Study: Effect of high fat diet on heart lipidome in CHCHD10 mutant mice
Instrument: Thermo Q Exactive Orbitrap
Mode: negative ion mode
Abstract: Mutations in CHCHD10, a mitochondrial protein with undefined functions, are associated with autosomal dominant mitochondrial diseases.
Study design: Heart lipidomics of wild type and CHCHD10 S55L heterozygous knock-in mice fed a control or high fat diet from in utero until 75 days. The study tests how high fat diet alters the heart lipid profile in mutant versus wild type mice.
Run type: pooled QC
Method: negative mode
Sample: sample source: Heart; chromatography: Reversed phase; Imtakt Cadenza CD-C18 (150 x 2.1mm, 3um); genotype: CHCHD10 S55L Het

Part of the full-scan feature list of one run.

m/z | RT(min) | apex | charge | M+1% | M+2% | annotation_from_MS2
586.0950 | 1.82 | 4.9e6 | 1 | 18 | 4 | C17H26N5O14P2-
606.0737 | 1.82 | 3.5e6 | 1 | 23 | 9 |
446.9645 | 1.82 | 1.2e6 | - | - | - |
445.9804 | 1.84 | 2.3e6 | 1 | 17 | - |
485.1010 | 1.84 | 1.7e6 | 1 | 19 | 11 |
346.0552 | 1.87 | 9.7e6 | 1 | 11 | 2 |
347.0393 | 1.87 | 8.8e6 | 1 | 11 | 2 |
245.0428 | 1.87 | 4.1e6 | 1 | 4 | - | C6H14O8P-
228.0511 | 1.92 | 5.1e6 | 1 | 10 | - | C9H10NO6-
344.0318 | 1.92 | 1.3e6 | - | - | - |
256.0453 | 1.92 | 1.3e6 | - | - | - |
213.0490 | 1.92 | 1.1e6 | - | - | - |
384.9953 | 1.92 | 1.1e6 | - | - | - |
292.0582 | 1.94 | 1.9e6 | - | - | - |
357.0886 | 1.94 | 1.4e6 | - | - | - |
286.9775 | 1.97 | 1.5e7 | 1 | 5 | 11 |
271.0036 | 1.97 | 1.1e7 | 1 | 4 | 10 |
306.0761 | 1.97 | 3.9e6 | - | - | - |
433.9738 | 1.97 | 2.6e6 | - | - | - |
309.0160 | 1.97 | 1.7e6 | - | - | - |
277.0583 | 1.97 | 1.7e6 | - | - | - |
308.0320 | 1.97 | 1.6e6 | - | - | - |
293.0421 | 1.97 | 1.3e6 | - | - | - |
507.9060 | 1.97 | 1.2e6 | - | - | - |
207.9683 | 1.97 | 1.2e6 | - | - | - |
275.9557 | 1.97 | 1.1e6 | - | - | - |
418.0000 | 1.97 | 1.1e6 | - | - | - |
267.0731 | 2.00 | 5.6e7 | 1 | 11 | 1 |
381.0658 | 2.00 | 6.4e6 | - | - | - | C12H12F3N4O7-
392.0877 | 2.00 | 5.6e6 | 1 | 15 | - |
249.0216 | 2.00 | 4.1e6 | - | - | - |
430.0432 | 2.00 | 4.0e6 | 1 | 13 | 11 |
303.0497 | 2.00 | 2.7e6 | 1 | 14 | 31 |
293.0325 | 2.00 | 2.1e6 | - | - | - |
449.9480 | 2.00 | 2.0e6 | - | - | - |
335.0605 | 2.00 | 2.0e6 | - | - | - |
414.0695 | 2.00 | 1.9e6 | 1 | 16 | - |
574.9625 | 2.00 | 1.7e6 | - | - | - |
596.9449 | 2.00 | 1.5e6 | - | - | - |
341.0055 | 2.00 | 1.5e6 | - | - | - |
558.9884 | 2.00 | 1.4e6 | - | - | - |
537.0064 | 2.00 | 1.4e6 | - | - | - |
282.0840 | 2.00 | 1.4e6 | 1 | 11 | - |
391.1037 | 2.00 | 1.2e6 | - | - | - |
612.9187 | 2.00 | 1.2e6 | - | - | - |
357.0546 | 2.02 | 7.7e6 | 1 | 13 | - |
368.0762 | 2.02 | 5.5e6 | 1 | 10 | - |
380.0817 | 2.02 | 3.5e6 | 1 | 19 | - |
279.0384 | 2.02 | 3.0e6 | - | - | - |
243.0617 | 2.02 | 2.9e6 | - | - | - |
302.0657 | 2.02 | 2.2e6 | 1 | 10 | 28 |
351.0343 | 2.02 | 1.9e6 | 1 | 7 | - |
305.0121 | 2.05 | 4.1e6 | 1 | 7 | - |
312.0946 | 2.05 | 3.0e6 | 1 | 13 | - | C11H14N5O6-
226.9961 | 2.05 | 2.2e6 | 1 | 6 | 35 |
287.0015 | 2.05 | 1.4e6 | - | - | - |
333.0935 | 2.07 | 1.8e6 | 1 | 16 | - | C12H17N2O9-
281.0510 | 2.07 | 1.6e6 | - | - | - |
356.1208 | 2.07 | 1.3e6 | - | - | - |
218.1030 | 2.10 | 1.6e6 | 1 | 9 | - | pantothenic acid, C9H17NO5 [M-H]-
263.0405 | 2.10 | 1.4e6 | - | - | - | C9H11O9-
251.9946 | 2.10 | 1.2e6 | - | - | - |
217.0116 | 2.12 | 1.6e6 | 1 | 11 | 5 |
243.9676 | 2.17 | 1.0e7 | - | - | - |
374.2445 | 3.29 | 1.9e6 | 1 | 22 | 3 |
420.2502 | 3.29 | 1.3e6 | 1 | 24 | - |
329.0469 | 3.44 | 1.1e6 | 1 | 11 | 7 |
265.1477 | 3.93 | 2.8e6 | 1 | 13 | 5 |
297.1528 | 3.93 | 1.1e6 | 1 | 17 | 2 |
568.2677 | 4.28 | 1.8e6 | 1 | 33 | 7 |
619.2881 | 4.43 | 2.4e7 | 1 | 32 | 7 |
311.1683 | 4.48 | 3.5e6 | 1 | 18 | 5 |
595.2884 | 4.53 | 3.3e6 | 1 | 31 | 7 | LPI 18:2, C27H49O12P [M-H]-
507.2721 | 4.95 | 3.3e6 | 1 | 30 | 5 |
621.3037 | 5.00 | 5.1e6 | 1 | 31 | 8 | LPI 20:3, C29H51O12P [M-H]-
612.3300 | 5.02 | 1.9e7 | 1 | 33 | 8 | LPC 22:6, C30H50NO7P [M+HCOO]-
325.1838 | 5.16 | 3.8e6 | - | - | - |
507.2719 | 5.20 | 2.0e6 | 1 | 26 | 6 |
524.2773 | 5.24 | 3.6e7 | 1 | 30 | 6 |
588.3299 | 5.24 | 2.2e7 | 1 | 31 | 7 | LPC 20:4, C28H50NO7P [M+HCOO]-
1067.6095 | 5.24 | 1.1e6 | 1 | 60 | 23 |
293.1789 | 5.26 | 5.1e6 | 1 | 16 | 5 |
592.2650 | 5.26 | 1.2e6 | 1 | 29 | - |
538.3141 | 5.27 | 1.6e6 | 1 | 30 | 7 |
621.3035 | 5.35 | 5.2e6 | 1 | 31 | 8 | LPI 20:3, C29H51O12P [M-H]-
632.3171 | 5.35 | 1.9e6 | 1 | 33 | 8 | C28H52NNaO11P-
554.3009 | 5.35 | 1.5e6 | 1 | 33 | 37 |
1083.6615 | 5.35 | 1.5e6 | 1 | 75 | 27 |
581.3199 | 5.35 | 1.4e6 | 1 | 28 | 5 |
564.3296 | 5.36 | 6.4e7 | 1 | 29 | 6 |
504.3087 | 5.36 | 1.8e6 | 1 | 28 | 8 | C25H47NO7P-
614.3454 | 5.40 | 1.6e6 | 1 | 33 | 10 | LPC 22:5, C30H52NO7P [M+HCOO]-
500.2776 | 5.43 | 2.1e7 | 1 | 28 | 5 |
647.3192 | 5.43 | 1.1e6 | 1 | 33 | - | LPI 22:4, C31H53O12P [M-H]-
552.2724 | 5.45 | 2.3e6 | 1 | 37 | 7 | C28H43NO8P-
450.2619 | 5.45 | 1.1e6 | 1 | 24 | - | LPE 16:1, C21H42NO7P [M-H]-
597.3037 | 5.47 | 2.7e6 | - | - | - | LPI 18:1, C27H51O12P [M-H]-
571.2878 | 5.53 | 5.5e6 | 1 | 29 | 6 | LPI 16:0, C25H49O12P [M-H]-
564.3297 | 5.55 | 3.3e7 | 1 | 31 | 6 | LPC 18:2, C26H50NO7P [M+HCOO]-
476.2774 | 5.55 | 1.7e7 | 1 | 24 | 5 |
319.2272 | 5.55 | 7.7e6 | 1 | 23 | 3 |
504.3090 | 5.55 | 1.1e6 | 1 | 27 | - |
526.2934 | 5.59 | 1.3e6 | 1 | 31 | 7 |
339.1993 | 5.64 | 4.0e6 | 1 | 20 | 5 |
590.3457 | 5.68 | 6.0e6 | 1 | 31 | 7 | C29H53NO9P-
597.3038 | 5.68 | 4.8e6 | 1 | 31 | 7 |
614.3455 | 5.70 | 3.7e6 | 1 | 37 | 8 |
509.2875 | 5.74 | 9.0e6 | 1 | 27 | 6 |
483.2721 | 5.78 | 6.0e6 | 1 | 26 | 5 |
502.2936 | 5.87 | 1.3e6 | 1 | 28 | - | LPE 20:3, C25H46NO7P [M-H]-
526.2932 | 5.88 | 6.5e6 | 1 | 29 | 6 |
540.3301 | 5.95 | 7.7e6 | 1 | 29 | 5 |
573.3893 | 6.07 | 1.1e6 | 1 | 29 | 6 |
634.3329 | 6.08 | 2.1e6 | 1 | 33 | 9 |
583.3356 | 6.08 | 1.2e6 | 1 | 28 | 6 |
556.3167 | 6.09 | 1.0e6 | - | - | - |
566.3454 | 6.12 | 3.8e7 | 1 | 30 | 6 | C26H52NO7P [M+HCOO]-
1061.6774 | 6.15 | 2.4e6 | 1 | 63 | 21 |
460.2827 | 6.15 | 1.2e6 | 1 | 25 | - |
1035.6620 | 6.16 | 7.2e6 | 1 | 53 | 21 |
530.3009 | 6.16 | 2.5e6 | 1 | 27 | 41 |
452.2776 | 6.16 | 1.5e6 | 1 | 29 | - |
1103.6486 | 6.16 | 1.1e6 | 1 | 72 | 21 |
540.3298 | 6.17 | 1.3e8 | 1 | 28 | 6 |
480.3087 | 6.17 | 5.0e6 | 1 | 28 | 5 |
557.3197 | 6.17 | 2.4e6 | 1 | 31 | - |
608.3173 | 6.19 | 3.5e6 | 1 | 36 | 5 |
528.3088 | 6.19 | 1.6e6 | 1 | 32 | - |
321.2099 | 6.24 | 2.0e6 | 1 | 17 | - |
573.3893 | 6.29 | 2.6e7 | 1 | 30 | 6 |
485.3371 | 6.29 | 3.7e6 | 1 | 25 | 5 |
572.3831 | 6.29 | 1.8e6 | - | - | - |
641.3770 | 6.29 | 1.3e6 | 1 | 32 | 12 |
634.3329 | 6.31 | 1.1e6 | - | - | - |
479.2966 | 6.34 | 1.4e6 | - | - | - |
452.2777 | 6.38 | 3.4e7 | 1 | 24 | 4 |
520.2648 | 6.40 | 2.1e6 | 1 | 28 | - |
905.5634 | 6.40 | 1.1e6 | 1 | 50 | 20 | C42H87N2O14P2-
553.3245 | 6.50 | 1.7e6 | 1 | 29 | 5 |
485.3369 | 6.51 | 3.2e7 | 1 | 25 | 4 |
484.3308 | 6.52 | 2.2e6 | - | - | - |
964.6374 | 6.53 | 1.4e6 | 1 | 57 | 18 |
478.2931 | 6.54 | 3.1e7 | 1 | 26 | 4 |
546.2805 | 6.54 | 1.4e6 | 1 | 28 | 7 |
599.3194 | 6.60 | 7.4e7 | 1 | 30 | 7 |
524.3348 | 6.60 | 3.7e6 | 1 | 28 | 5 | C25H51NO8P-
1199.6461 | 6.62 | 1.5e6 | 1 | 63 | 25 |
667.3070 | 6.63 | 2.5e6 | 1 | 33 | 7 |
524.2987 | 6.68 | 3.8e6 | - | - | - | LPS 18:0, C24H48NO9P [M-H]-
698.2859 | 6.68 | 1.6e6 | 1 | 40 | - |
459.2934 | 6.71 | 1.8e6 | 1 | 33 | 5 |
525.3021 | 6.71 | 1.1e6 | 1 | 18 | - |
390.2680 | 6.72 | 1.3e6 | 1 | 24 | 4 |
526.3508 | 6.76 | 1.2e6 | 1 | 30 | 6 | C25H53NO8P-
554.3457 | 6.78 | 2.7e6 | 1 | 32 | 6 |
621.3338 | 6.78 | 2.4e6 | 1 | 45 | 10 |
511.3034 | 6.90 | 1.6e6 | 1 | 28 | 7 | LPG 18:0, C24H49O9P [M-H]-
436.2828 | 6.91 | 1.4e7 | 1 | 24 | 4 |
504.2705 | 6.91 | 1.1e6 | 1 | 27 | 6 |
466.2932 | 7.05 | 1.5e6 | 1 | 25 | 5 | LPE 17:0, C22H46NO7P [M-H]-
462.2987 | 7.06 | 7.4e6 | 1 | 25 | 4 | C23H45NO6P-
568.3616 | 7.17 | 3.9e6 | 1 | 29 | 6 |
636.3487 | 7.45 | 4.7e6 | 1 | 33 | 8 |
1160.7150 | 7.45 | 1.4e6 | - | - | - |
297.2430 | 7.45 | 1.2e6 | 1 | 25 | - |
508.3399 | 7.47 | 5.8e6 | 1 | 25 | - | C25H51NO7P-
1091.7243 | 7.48 | 1.1e7 | 1 | 61 | 23 |
568.3612 | 7.49 | 1.8e8 | 1 | 30 | 6 |
480.3089 | 7.49 | 3.7e6 | 1 | 28 | - |
558.3324 | 7.49 | 3.1e6 | 1 | 33 | 34 | C26H54ClNO7P-
1159.7113 | 7.51 | 1.8e6 | - | - | - |
585.3511 | 7.52 | 2.8e6 | - | - | - |
594.3770 | 7.57 | 1.9e6 | 1 | 37 | 7 | LPC 20:1, C28H56NO7P [M+HCOO]-
485.0682 | 7.64 | 3.5e6 | 1 | 25 | 11 |
557.1077 | 7.64 | 1.8e6 | 1 | 36 | 17 |
1003.6723 | 7.75 | 1.0e6 | - | - | - |
549.2997 | 7.78 | 1.4e6 | 1 | 21 | - |
983.6071 | 7.80 | 3.1e6 | 1 | 50 | 19 |
480.3088 | 7.81 | 1.1e8 | 1 | 26 | 5 |
961.6253 | 7.81 | 9.9e6 | 1 | 55 | 16 |
548.2962 | 7.82 | 5.0e6 | - | - | - |
580.2340 | 7.84 | 1.2e6 | - | - | - |
565.2870 | 7.86 | 1.7e6 | - | - | - |
506.3243 | 7.88 | 1.4e6 | 1 | 33 | - |
327.2326 | 7.93 | 1.9e6 | 1 | 25 | - |
582.3775 | 8.27 | 1.8e6 | 1 | 33 | - | LPC 19:0, C27H56NO7P [M+HCOO]-
303.2328 | 8.41 | 2.0e6 | 1 | 21 | - | C20H31O2-
464.3142 | 8.51 | 5.3e6 | 1 | 26 | 4 | C23H47NO6P-
604.3638 | 8.96 | 1.2e6 | - | - | - |
596.3932 | 9.18 | 2.0e6 | - | - | - | LPC 20:0, C28H58NO7P [M+HCOO]-
923.5055 | 9.22 | 3.6e6 | 1 | 49 | 17 | C45H81O15P2-
465.3038 | 9.29 | 1.0e7 | 1 | 30 | 4 |
923.5060 | 9.48 | 2.1e6 | - | - | - | C45H81O15P2-
924.5094 | 9.51 | 1.0e6 | 1 | 31 | - |
736.5194 | 9.59 | 1.1e6 | 1 | 47 | 15 |
923.5061 | 9.81 | 2.0e6 | 1 | 50 | 16 | C45H81O15P2-
925.5214 | 10.50 | 1.9e6 | - | - | - | C45H83O15P2-
817.5026 | 11.46 | 1.6e6 | 1 | 54 | 16 | PG 40:8, C46H75O10P [M-H]-
923.5056 | 11.47 | 3.4e6 | - | - | - |
924.5091 | 11.49 | 1.7e6 | - | - | - |
743.4872 | 11.82 | 1.1e6 | 1 | 45 | 12 | C40H73O10P [M-H]-
854.4977 | 11.99 | 1.5e6 | 1 | 55 | - |
604.4615 | 12.01 | 1.3e6 | 1 | 38 | 8 |
769.5022 | 12.29 | 7.3e6 | 1 | 47 | 12 |
831.5013 | 12.55 | 1.3e6 | - | - | - |
830.4978 | 12.56 | 2.5e6 | - | - | - | PS 40:8, C46H74NO10P [M-H]-
881.5183 | 12.74 | 1.7e6 | 1 | 52 | 17 | PI 38:6, C47H79O13P [M-H]-
819.5180 | 13.07 | 2.4e6 | 1 | 49 | 14 | PG 40:7, C46H77O10P [M-H]-
922.5602 | 13.08 | 1.2e6 | 1 | 55 | 19 |
925.5212 | 13.17 | 1.4e6 | 1 | 52 | 17 |
1151.7052 | 13.30 | 1.2e6 | 1 | 61 | 25 |
745.5023 | 13.51 | 2.1e6 | 1 | 46 | 13 | PG 34:2, C40H75O10P [M-H]-
822.5298 | 13.56 | 1.3e6 | 1 | 45 | - | PC 36:6, C44H76NO8P [M+HCOO]-
795.5179 | 13.62 | 1.4e6 | 1 | 52 | 16 | PG 38:5, C44H77O10P [M-H]-
898.5599 | 13.70 | 3.5e6 | 1 | 57 | 18 | PC 42:10, C50H80NO8P [M+HCOO]-
824.5443 | 13.70 | 1.9e6 | 1 | 50 | - | PC 36:5, C44H78NO8P [M+HCOO]-
883.5310 | 13.70 | 1.2e6 | 1 | 33 | 10 |
881.5179 | 13.80 | 2.8e6 | 1 | 70 | - | PI 38:6, C47H79O13P [M-H]-
848.5441 | 13.80 | 2.4e6 | 1 | 52 | 17 | PC 38:7, C46H78NO8P [M+HCOO]-
769.5020 | 13.81 | 2.6e6 | 1 | 46 | - | PG 36:4, C42H75O10P [M-H]-
907.5336 | 13.95 | 1.3e6 | 1 | 59 | - | PI 40:7, C49H81O13P [M-H]-
839.5047 | 14.02 | 1.8e6 | 1 | 53 | 14 |
771.5173 | 14.04 | 2.4e7 | 1 | 49 | 14 |
588.4661 | 14.07 | 1.2e6 | 1 | 32 | 8 |
807.5007 | 14.13 | 1.9e6 | 1 | 32 | - |
806.4971 | 14.16 | 3.8e6 | - | - | - | PS 38:6, C44H74NO10P [M-H]-
745.5495 | 14.21 | 3.6e6 | 1 | 46 | 12 | SM 34:2;O2, C39H77N2O6P [M+HCOO]-
942.5464 | 14.27 | 3.5e6 | 1 | 54 | 18 |
874.5593 | 14.28 | 5.4e7 | 1 | 54 | - |
832.5127 | 14.28 | 3.7e6 | - | - | - |
877.5687 | 14.28 | 2.1e6 | 1 | 21 | - |
864.5311 | 14.29 | 1.5e6 | - | - | - |
876.5658 | 14.30 | 8.9e6 | - | - | - |
891.5495 | 14.32 | 1.9e6 | - | - | - |
857.5175 | 14.43 | 5.2e7 | 1 | 53 | 16 |
925.5051 | 14.43 | 2.5e6 | 1 | 49 | - |
824.5440 | 14.44 | 3.0e6 | 1 | 55 | - | PC 36:5, C44H78NO8P [M+HCOO]-
810.5073 | 14.53 | 2.0e6 | 1 | 49 | 16 | PE 42:10, C47H74NO8P [M-H]-
883.5331 | 14.57 | 5.1e7 | 1 | 52 | - | PI 38:5, C47H81O13P [M-H]-
886.5425 | 14.57 | 1.9e6 | - | - | - |
951.5206 | 14.58 | 2.7e6 | 1 | 55 | - |
885.5395 | 14.61 | 8.1e6 | - | - | - |
821.5332 | 14.61 | 2.2e6 | 1 | 53 | 17 | PG 40:6, C46H79O10P [M-H]-
760.4914 | 14.62 | 7.6e6 | 1 | 52 | - |
774.5283 | 14.67 | 3.9e6 | - | - | - | PC 32:2, C40H76NO8P [M+HCOO]-
775.5318 | 14.71 | 1.8e6 | - | - | - |
782.4971 | 14.81 | 1.8e6 | 1 | 43 | 14 | PS 36:4, C42H74NO10P [M-H]-
833.5179 | 14.83 | 1.5e7 | 1 | 50 | 14 | PI 34:2, C43H79O13P [M-H]-
800.5441 | 14.88 | 9.8e6 | 1 | 49 | 14 | PC 34:3, C42H78NO8P [M+HCOO]-
900.5752 | 14.88 | 1.3e6 | 1 | 70 | - | C51H83NO10P-
850.5594 | 14.94 | 4.5e7 | 1 | 53 | 15 | PC 38:6, C46H80NO8P [M+HCOO]-
918.5467 | 14.94 | 2.9e6 | - | - | - | C48H82NNaO12P-
840.5309 | 14.94 | 1.3e6 | 1 | 55 | 45 | C46H80ClNO8P-
809.5161 | 14.94 | 1.2e6 | - | - | - |
808.5128 | 14.96 | 2.3e6 | - | - | - | PS 38:5, C44H76NO10P [M-H]-
919.5503 | 14.97 | 1.5e6 | - | - | - |
853.5687 | 14.97 | 1.5e6 | 1 | 22 | - |
859.5330 | 14.99 | 1.8e7 | 1 | 49 | 15 |
867.5494 | 15.00 | 1.4e6 | 1 | 44 | 13 |
876.5747 | 15.10 | 2.8e6 | 1 | 51 | 16 | PC 40:7, C48H82NO8P [M+HCOO]-
824.5441 | 15.12 | 4.9e6 | 1 | 51 | - | PC 36:5, C44H78NO8P [M+HCOO]-
786.5071 | 15.13 | 3.4e7 | 1 | 48 | 14 |
854.4944 | 15.13 | 2.1e6 | 1 | 56 | 16 | C46H74NNaO10P-
769.5018 | 15.13 | 1.3e6 | 1 | 60 | - | PG 36:4, C42H75O10P [M-H]-
790.5013 | 15.20 | 1.5e6 | 1 | 56 | - |
758.4969 | 15.21 | 2.9e6 | - | - | - | PS 34:2, C40H74NO10P [M-H]-
733.5496 | 15.21 | 2.4e6 | 1 | 45 | - | SM 33:1;O2, C38H77N2O6P [M+HCOO]-
759.5004 | 15.23 | 1.4e6 | - | - | - |
736.4917 | 15.32 | 5.5e6 | 1 | 47 | 13 | PE 36:5, C41H72NO8P [M-H]-
784.5128 | 15.36 | 1.1e6 | - | - | - | PS 36:3, C42H76NO10P [M-H]-
895.5504 | 15.39 | 1.8e6 | 1 | 55 | - |
826.5598 | 15.42 | 8.6e7 | 1 | 50 | 30 |
843.5495 | 15.42 | 1.9e6 | - | - | - |
829.5660 | 15.45 | 8.9e6 | 1 | 26 | - |
860.5368 | 15.45 | 4.9e6 | 1 | 28 | 8 |
894.5470 | 15.45 | 3.6e6 | - | - | - |
816.5315 | 15.46 | 1.9e6 | 1 | 55 | - |
859.5332 | 15.49 | 9.1e6 | - | - | - | PI 36:3, C45H81O13P [M-H]-
801.5476 | 15.56 | 2.1e6 | 1 | 31 | - |
745.5019 | 15.57 | 2.5e7 | 1 | 47 | - |
813.4898 | 15.58 | 1.1e6 | 1 | 42 | 19 | C41H75NaO12P-
763.5601 | 15.61 | 1.6e6 | - | - | - |
885.5490 | 15.63 | 9.5e6 | 1 | 55 | 16 | PI 38:4, C47H83O13P [M-H]-
748.5194 | 15.63 | 1.5e6 | 1 | 26 | 6 |
1195.7304 | 15.65 | 1.5e6 | 1 | 64 | 26 |
871.5333 | 15.69 | 7.4e6 | 1 | 51 | 17 | PI 37:4, C46H81O13P [M-H]-
771.5174 | 15.70 | 5.4e6 | 1 | 52 | - |
812.5220 | 15.71 | 1.3e6 | - | - | - | PE 42:9, C47H76NO8P [M-H]-
1179.7356 | 15.72 | 4.1e6 | 1 | 65 | 29 |
712.4916 | 15.77 | 4.6e6 | 1 | 46 | 13 | PE 34:3, C39H72NO8P [M-H]-
754.5443 | 15.78 | 4.8e6 | - | - | - |
808.5129 | 15.80 | 1.4e6 | 1 | 53 | - | PS 38:5, C44H76NO10P [M-H]-
762.5072 | 15.81 | 1.4e7 | 1 | 49 | 13 | PE 38:6, C43H74NO8P [M-H]-
753.5409 | 15.81 | 1.1e7 | - | - | - |
755.5473 | 15.81 | 1.3e6 | 1 | 18 | - |
830.4952 | 15.82 | 1.1e6 | 1 | 52 | 17 |
902.5909 | 15.85 | 1.2e6 | 1 | 66 | 20 | PC 42:8, C50H84NO8P [M+HCOO]-
773.5328 | 15.86 | 3.2e7 | 1 | 47 | 13 | C42H79O10P [M-H]-
788.5212 | 15.93 | 1.6e6 | 1 | 51 | - | PE 40:7, C45H76NO8P [M-H]-
736.4917 | 15.99 | 2.8e6 | 1 | 46 | - | PE 36:5, C41H72NO8P [M-H]-
1205.7508 | 15.99 | 1.9e6 | 1 | 74 | 31 |
918.5466 | 16.04 | 3.5e6 | - | - | - | C48H82NNaO12P-
867.5495 | 16.04 | 2.0e6 | 1 | 49 | - |
790.5358 | 16.06 | 1.9e6 | - | - | - |
840.5310 | 16.07 | 2.9e6 | 1 | 52 | 43 |
850.5595 | 16.08 | 1.9e8 | 1 | 53 | 18 | PC 38:6, C46H80NO8P [M+HCOO]-
919.5500 | 16.09 | 1.9e6 | - | - | - |
739.5398 | 16.09 | 1.4e6 | - | - | - |
740.5456 | 16.12 | 2.0e7 | 1 | 42 | 11 |
876.5749 | 16.18 | 2.5e7 | 1 | 53 | 17 | PC 40:7, C48H82NO8P [M+HCOO]-
859.5330 | 16.18 | 7.0e6 | - | - | - | PI 36:3, C45H81O13P [M-H]-
860.5367 | 16.23 | 4.0e6 | 1 | 32 | - |
909.5489 | 16.23 | 2.8e7 | 1 | 52 | 21 |
738.5074 | 16.25 | 2.1e7 | 1 | 45 | 12 | PE 36:4, C41H74NO8P [M-H]-
885.5489 | 16.30 | 1.0e7 | 1 | 53 | 18 | PI 38:4, C47H83O13P [M-H]-
770.5121 | 16.32 | 1.5e7 | 1 | 52 | 15 | C45H74NO7P [M-H]-
788.5217 | 16.35 | 1.1e6 | - | - | - | PE 40:7, C45H76NO8P [M-H]-
712.4917 | 16.36 | 1.8e6 | 1 | 45 | 10 | PE 34:3, C39H72NO8P [M-H]-
750.5283 | 16.40 | 8.4e6 | 1 | 40 | 12 | C38H76NO8P [M+HCOO]-
764.5547 | 16.41 | 2.0e6 | 1 | 45 | - |
747.5652 | 16.45 | 9.7e7 | 1 | 45 | 12 |
815.5528 | 16.45 | 3.3e6 | 1 | 45 | 18 |
687.5395 | 16.45 | 2.5e6 | 1 | 36 | 11 |
1450.1309 | 16.45 | 1.9e6 | 1 | 98 | 42 |
810.5271 | 16.45 | 1.1e6 | 1 | 42 | - |
737.5364 | 16.47 | 1.9e6 | 1 | 41 | 25 |
1537.0935 | 16.49 | 3.4e6 | 1 | 109 | - |
856.5097 | 16.51 | 2.9e6 | 1 | 57 | - | C46H76NNaO10P-
834.5283 | 16.55 | 1.9e8 | 1 | 58 | 18 | PS 40:6, C46H78NO10P [M-H]-
873.5484 | 16.57 | 1.4e6 | 1 | 59 | 21 | PI 37:3, C46H83O13P [M-H]-
879.5944 | 16.59 | 1.3e6 | 1 | 23 | - |
776.5440 | 16.60 | 2.0e7 | 1 | 48 | 12 |
782.6372 | 16.60 | 9.3e6 | 1 | 46 | 11 |
894.5457 | 16.64 | 1.9e6 | 1 | 64 | 15 |
878.5909 | 16.65 | 2.2e6 | - | - | - | PC 40:6, C48H84NO8P [M+HCOO]-
848.5421 | 16.65 | 1.3e6 | 1 | 56 | - |
843.5484 | 16.65 | 1.1e6 | 1 | 64 | - |
826.5598 | 16.66 | 2.2e8 | 1 | 50 | 13 |
816.5313 | 16.66 | 3.6e6 | 1 | 38 | 33 |
766.5373 | 16.70 | 2.0e6 | 1 | 65 | 27 |
774.5849 | 16.73 | 2.1e6 | 1 | 57 | - |
863.5537 | 16.73 | 1.5e6 | 1 | 17 | - |
885.5489 | 16.74 | 5.9e8 | 1 | 53 | 16 |
953.5352 | 16.74 | 3.0e6 | 1 | 56 | - |
854.5813 | 16.75 | 8.2e6 | - | - | - |
221.3898 | 16.75 | 1.7e6 | - | - | - |
886.6245 | 16.75 | 1.4e6 | - | - | - |
773.5808 | 16.76 | 4.7e6 | - | - | - | SM 36:2;O2, C41H81N2O6P [M+HCOO]-
852.5752 | 16.79 | 5.3e7 | 1 | 55 | - | PC 38:5, C46H82NO8P [M+HCOO]-
855.5862 | 16.79 | 2.1e6 | - | - | - |
885.6203 | 16.79 | 2.0e6 | - | - | - |
1544.0668 | 16.79 | 1.6e6 | 1 | 108 | - |
1526.0208 | 16.85 | 4.7e6 | 1 | 80 | 48 |
1570.0811 | 16.85 | 2.0e6 | 1 | 73 | - |
762.5072 | 16.86 | 2.4e8 | 1 | 48 | 13 |
911.5646 | 16.86 | 7.3e6 | 1 | 57 | 18 | PI 40:5, C49H85O13P [M-H]-
830.4958 | 16.86 | 2.5e6 | 1 | 43 | - |
1552.0355 | 16.89 | 3.4e6 | 1 | 109 | 53 |
874.5589 | 16.89 | 1.1e6 | 1 | 66 | - | C47H82NNaO10P-
746.5122 | 16.92 | 2.9e6 | - | - | - |
1578.0509 | 16.92 | 1.8e6 | 1 | 102 | 55 |
856.5108 | 16.92 | 1.5e6 | 1 | 56 | - |
788.5231 | 16.95 | 1.6e8 | 1 | 50 | 14 | PE 40:7, C45H76NO8P [M-H]-
1520.0675 | 16.95 | 3.0e6 | 1 | 101 | 61 |
760.5138 | 16.95 | 1.3e6 | 1 | 51 | - | PS 34:1, C40H76NO10P [M-H]-
1546.0827 | 16.97 | 7.4e6 | 1 | 112 | 54 |
834.5645 | 17.00 | 2.8e7 | 1 | 49 | 13 |
802.4981 | 17.00 | 1.6e6 | - | - | - |
802.5599 | 17.03 | 4.5e8 | 1 | 47 | 13 |
1560.1200 | 17.03 | 1.5e7 | 1 | 94 | 45 |
742.5376 | 17.03 | 4.6e6 | 1 | 63 | 16 |
1592.1251 | 17.03 | 1.6e6 | 1 | 106 | 52 |
200.6422 | 17.03 | 1.4e6 | - | - | - |
792.5315 | 17.04 | 5.5e6 | 1 | 44 | 36 |
870.5472 | 17.04 | 2.6e6 | 1 | 56 | 19 |
721.5024 | 17.04 | 2.3e6 | 1 | 41 | - | PG 32:0, C38H75O10P [M-H]-
1505.0776 | 17.06 | 3.7e6 | - | - | - |
1507.0834 | 17.06 | 1.8e6 | 1 | 46 | - |
861.5489 | 17.08 | 7.9e7 | 1 | 53 | 17 | PI 36:2, C45H83O13P [M-H]-
747.5177 | 17.09 | 1.2e8 | 1 | 43 | 13 | PG 34:1, C40H77O10P [M-H]-
1568.0879 | 17.09 | 1.6e6 | 1 | 97 | - |
810.5284 | 17.10 | 3.9e7 | 1 | 50 | 16 |
1586.1351 | 17.10 | 1.1e7 | 1 | 94 | 52 |
860.5799 | 17.10 | 3.8e6 | - | - | - |
1506.0809 | 17.10 | 3.6e6 | - | - | - |
1573.1014 | 17.10 | 1.4e6 | - | - | - |
828.5755 | 17.12 | 2.3e8 | 1 | 51 | 15 |
818.5468 | 17.12 | 3.0e6 | - | - | - |
819.5507 | 17.12 | 2.6e6 | 1 | 53 | 26 |
1531.0926 | 17.12 | 2.3e6 | 1 | 102 | 58 |
1594.1041 | 17.12 | 1.3e6 | 1 | 74 | 44 |
836.5421 | 17.16 | 9.3e6 | 1 | 53 | 18 | PS 40:5, C46H80NO10P [M-H]-
768.5525 | 17.16 | 2.6e6 | 1 | 56 | - |
865.5805 | 17.16 | 1.6e6 | 1 | 34 | - |
896.5629 | 17.18 | 2.4e6 | - | - | - |
814.5382 | 17.21 | 2.7e6 | 1 | 50 | 20 | PE 42:8, C47H78NO8P [M-H]-
845.5661 | 17.21 | 1.3e6 | 1 | 42 | - |
824.5436 | 17.21 | 1.2e6 | 1 | 65 | - | C45H79NO10P-
897.5668 | 17.22 | 1.2e6 | 1 | 37 | - |
873.5488 | 17.22 | 1.1e6 | 1 | 63 | - | PI 37:3, C46H83O13P [M-H]-
